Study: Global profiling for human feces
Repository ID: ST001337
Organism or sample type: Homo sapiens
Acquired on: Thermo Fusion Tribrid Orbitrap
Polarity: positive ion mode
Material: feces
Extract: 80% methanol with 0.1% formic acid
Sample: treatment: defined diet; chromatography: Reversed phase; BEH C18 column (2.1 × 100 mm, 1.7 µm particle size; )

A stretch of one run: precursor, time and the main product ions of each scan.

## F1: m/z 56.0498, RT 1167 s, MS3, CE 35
1) 56.0498,1.000

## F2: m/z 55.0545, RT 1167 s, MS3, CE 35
1) 50.7465,1.000
2) 52.2856,0.689

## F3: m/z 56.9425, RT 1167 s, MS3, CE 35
1) 54.8036,0.155
2) 56.9424,1.000

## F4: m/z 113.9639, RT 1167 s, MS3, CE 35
1) 60.6792,0.255
2) 72.9376,1.000
3) 91.2356,0.255

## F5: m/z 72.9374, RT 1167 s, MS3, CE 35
1) 50.2786,0.193
2) 55.9348,0.477
3) 72.9375,1.000

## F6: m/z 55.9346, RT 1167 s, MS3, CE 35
1) 51.7245,0.075
2) 55.9346,1.000

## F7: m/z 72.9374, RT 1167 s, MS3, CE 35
1) 55.9347,0.491
2) 72.9374,1.000

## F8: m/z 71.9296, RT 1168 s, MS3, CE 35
1) 52.1797,0.236
2) 55.9345,1.000
3) 71.9295,0.492

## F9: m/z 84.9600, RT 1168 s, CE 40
1) 55.0123,0.094
2) 56.9650,1.000
3) 68.0247,0.110
4) 84.9600,0.301

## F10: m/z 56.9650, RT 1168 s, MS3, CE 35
1) 50.5500,0.534
2) 50.9238,0.563
3) 53.9105,0.463
4) 54.0560,0.579
5) 54.2819,0.520
6) 54.6451,0.520
7) 54.7907,0.586
8) 56.9652,1.000

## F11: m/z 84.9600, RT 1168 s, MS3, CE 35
1) 52.8447,0.837
2) 53.1264,0.840
3) 54.7143,0.969
4) 57.1317,1.000
5) 59.0899,0.735
6) 65.1488,0.794
7) 67.1133,0.751
8) 69.3599,0.938
9) 70.9340,0.831
10) 73.1895,0.877
11) 75.7336,0.799
12) 77.3861,0.790
13) 78.3658,0.910
14) 80.9147,0.802

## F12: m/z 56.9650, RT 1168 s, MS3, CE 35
1) 56.9650,1.000
2) 57.4351,0.160
